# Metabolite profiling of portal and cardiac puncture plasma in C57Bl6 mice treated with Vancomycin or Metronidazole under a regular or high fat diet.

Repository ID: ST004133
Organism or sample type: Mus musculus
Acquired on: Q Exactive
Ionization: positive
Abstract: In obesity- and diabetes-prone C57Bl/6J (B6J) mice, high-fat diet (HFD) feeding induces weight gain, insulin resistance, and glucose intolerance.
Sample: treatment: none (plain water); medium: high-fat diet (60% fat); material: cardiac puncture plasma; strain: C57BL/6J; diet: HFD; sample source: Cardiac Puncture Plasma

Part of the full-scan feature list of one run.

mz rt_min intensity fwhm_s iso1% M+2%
81.017 7.54 2.6e5 16 - -
786.593 7.54 2.5e5 8 - -
603.414 7.54 1.7e5 3 - -
119.089 7.55 2.0e6 3 7 -
174.123 7.55 4.7e5 5 10 -
448.219 7.55 1.7e5 3 21 -
377.146 7.55 5.5e5 3 12 -
238.086 7.55 4.1e5 4 - -
758.562 7.55 2.7e5 10 52 -
141.065 7.55 2.0e5 3 - -
306.073 7.55 8.5e5 5 9 -
572.367 7.55 5.5e5 3 33 -
550.384 7.55 4.0e5 3 36 -
309.159 7.55 3.7e5 3 15 -
127.139 7.56 1.1e6 2 14 -
125.129 7.56 4.8e5 4 - -
592.330 7.56 2.9e5 5 - -
103.130 7.56 2.6e5 14 - -
594.348 7.56 2.1e5 2 - -
578.414 7.57 2.6e5 4 44 -
130.085 7.57 3.7e5 7 - -
72.080 7.58 2.0e6 1 - -
600.396 7.58 1.7e5 3 36 -
118.122 7.59 1.5e6 3 8 -
591.321 7.59 1.3e6 4 - -
658.304 7.59 5.8e5 4 48 -
381.191 7.59 4.0e5 4 15 -
167.153 7.59 2.4e5 17 - -
72.080 7.59 1.1e6 1 - -
470.157 7.59 3.1e5 3 20 -
148.096 7.59 4.8e5 5 - -
380.187 7.60 2.5e6 4 - -
402.169 7.60 8.3e5 4 - -
128.070 7.60 1.7e5 3 - -
548.369 7.60 6.1e5 4 36 -
195.122 7.60 4.3e5 11 - -
132.101 7.61 9.8e5 4 - -
260.184 7.61 9.5e5 3 19 -
614.335 7.61 5.7e5 3 32 -
195.002 7.61 1.8e5 4 - -
239.147 7.61 1.8e5 11 - -
173.020 7.61 4.4e5 5 - -
151.096 7.61 2.8e5 10 - -
552.399 7.62 2.4e6 4 34 -
574.380 7.62 5.3e5 4 37 -
139.122 7.62 2.3e5 14 - -
377.230 7.62 1.7e5 3 - -
634.304 7.63 6.5e5 3 27 14
162.075 7.64 2.2e6 2 7 -
142.947 7.64 8.5e5 3 - -
164.929 7.64 6.0e5 3 - -
146.979 7.64 2.8e5 14 - -
140.999 7.64 2.8e5 8 - -
400.107 7.64 2.4e5 5 54 -
206.039 7.64 2.0e5 2 - -
580.357 7.64 1.9e5 3 - -
560.364 7.64 1.8e5 3 34 -
572.366 7.65 4.3e5 3 34 -
144.981 7.65 4.2e5 14 - -
104.070 7.65 4.1e5 3 - -
144.065 7.65 2.5e5 4 - -
612.319 7.65 2.2e5 3 34 -
396.161 7.65 2.0e5 3 - -
401.259 7.65 2.2e5 3 52 -
590.354 7.65 2.0e5 2 33 -
584.288 7.65 1.7e5 3 - -
90.976 7.66 1.3e6 2 - -
242.924 7.66 7.9e5 2 3 8
180.903 7.66 4.5e5 2 - -
650.278 7.66 3.0e5 2 36 -
538.384 7.66 1.9e6 3 29 6
550.384 7.66 1.4e6 3 34 -
158.921 7.66 6.1e5 2 - -
443.269 7.66 4.2e5 3 44 -
174.937 7.66 3.0e5 2 - -
628.293 7.66 2.9e5 2 22 -
189.051 7.66 2.8e5 4 - -
264.863 7.66 2.0e5 1 - -
258.897 7.67 1.6e6 2 4 16
196.877 7.67 7.6e5 2 - -
561.311 7.67 1.1e6 3 - -
106.950 7.67 7.0e5 7 - -
588.338 7.67 4.5e5 3 - -
480.342 7.67 2.6e5 3 32 -
410.845 7.67 1.7e5 2 - -
576.338 7.67 6.5e5 3 31 10
233.077 7.67 3.8e5 4 - -
644.268 7.67 3.5e5 3 33 -
90.976 7.67 3.5e5 1 - -
364.798 7.67 1.8e5 2 - -
342.858 7.68 4.1e5 3 - -
426.819 7.68 3.8e5 4 - -
510.781 7.68 2.9e5 3 - -
280.837 7.68 2.3e5 2 - -
176.893 7.68 2.0e5 4 - -
174.895 7.68 1.3e6 5 - -
296.811 7.68 4.2e5 4 - -
214.849 7.68 3.6e5 5 - -
277.103 7.68 1.9e5 3 - -
212.850 7.69 1.7e6 4 - -
526.754 7.69 1.0e6 3 - -
123.927 7.69 6.6e5 1 - -
360.830 7.69 4.5e5 3 - -
610.713 7.69 4.3e5 3 - -
464.199 7.69 3.0e5 3 31 -
453.734 7.69 2.6e5 3 57 -
358.832 7.69 1.5e6 4 - -
442.793 7.69 1.3e6 4 - -
444.791 7.69 5.5e5 3 - -
79.989 7.69 3.7e5 4 - -
380.772 7.69 2.8e5 3 - -
612.711 7.69 2.6e5 3 - -
674.276 7.69 1.8e5 5 - -
712.645 7.70 3.3e5 2 - -
694.673 7.70 3.1e5 3 - -
696.671 7.70 1.7e5 3 - -
542.728 7.70 2.3e6 3 9 52
374.806 7.70 1.9e6 3 - -
86.096 7.70 8.2e5 2 - -
294.841 7.70 6.8e5 3 - -
626.687 7.70 5.6e5 3 - -
628.686 7.70 4.2e5 2 - -
210.881 7.70 3.9e5 3 - -
794.608 7.70 2.3e5 3 - -
778.633 7.70 2.3e5 2 - -
458.767 7.71 3.0e6 3 6 45
376.804 7.71 6.7e5 3 - -
528.753 7.71 4.5e5 3 - -
710.647 7.71 4.3e5 2 - -
126.920 7.71 3.7e5 4 - -
462.763 7.71 2.7e5 3 - -
796.606 7.71 1.9e5 2 - -
690.250 7.71 8.1e5 3 37 15
570.341 7.71 7.5e5 4 - -
586.324 7.71 3.8e5 3 39 -
546.724 7.71 3.2e5 2 - -
166.950 7.71 1.7e5 5 - -
252.044 7.71 8.8e5 5 - -
774.211 7.71 2.9e5 3 32 -
293.846 7.71 2.6e5 3 19 -
561.292 7.71 1.9e5 2 - -
730.243 7.72 2.4e6 3 30 24
548.369 7.72 7.0e5 4 28 -
726.212 7.72 4.1e5 3 43 -
71.808 7.72 1.9e5 3 - -
120.065 7.72 2.3e6 1 - -
642.251 7.72 1.3e6 3 32 15
714.269 7.73 6.4e5 3 37 23
798.230 7.73 4.1e5 2 31 -
630.309 7.73 1.7e6 3 24 11
86.096 7.73 1.7e6 4 8 -
618.252 7.73 8.4e5 3 - -
702.212 7.73 2.5e5 2 - -
506.358 7.73 2.5e5 3 - -
666.252 7.74 1.2e6 3 34 16
131.090 7.74 4.1e5 4 - -
363.897 7.74 4.0e5 3 - -
207.205 7.74 3.7e5 3 - -
750.210 7.74 3.4e5 3 37 -
734.239 7.74 2.2e5 3 - -
620.251 7.74 1.7e5 2 - -
584.307 7.75 1.4e6 4 32 -
330.109 7.75 3.1e5 3 - -
140.999 7.75 2.7e5 13 - -
347.923 7.75 2.6e5 3 - -
619.256 7.75 2.1e5 2 - -
184.072 7.75 4.5e5 6 - -
279.937 7.75 4.2e5 3 - -
261.926 7.75 2.8e5 2 - -
223.971 7.75 6.3e5 3 - -
719.334 7.75 2.4e5 2 - -
84.044 7.75 2.0e5 4 - -
245.952 7.75 1.7e5 3 - -
566.317 7.76 2.4e6 4 30 -
74.060 7.76 9.5e5 4 - -
644.268 7.76 8.1e5 3 28 -
650.278 7.76 4.8e5 4 40 -
263.963 7.76 2.9e5 2 - -
614.334 7.76 2.0e5 3 - -
247.127 7.76 2.0e5 3 - -
728.226 7.76 1.7e5 3 - -
180.002 7.76 1.6e6 3 4 11
102.054 7.76 1.4e6 4 4 -
628.293 7.76 5.5e5 3 29 -
225.969 7.76 1.7e5 2 - -
207.997 7.77 3.6e5 3 - -
130.085 7.77 2.4e5 2 - -
548.356 7.77 2.6e5 3 - -
130.049 7.78 8.2e5 4 - -
158.921 7.78 2.4e5 4 - -
548.308 7.78 1.4e6 3 28 8
164.028 7.78 4.6e5 2 - -
512.358 7.78 3.1e5 3 - -
532.335 7.79 4.0e5 3 23 -
282.117 7.79 3.0e5 2 - -
532.277 7.79 2.1e5 3 - -
612.319 7.79 1.9e5 2 - -
580.275 7.79 2.0e5 3 42 -
106.049 7.80 2.8e6 1 - -
626.278 7.80 5.7e5 3 31 -
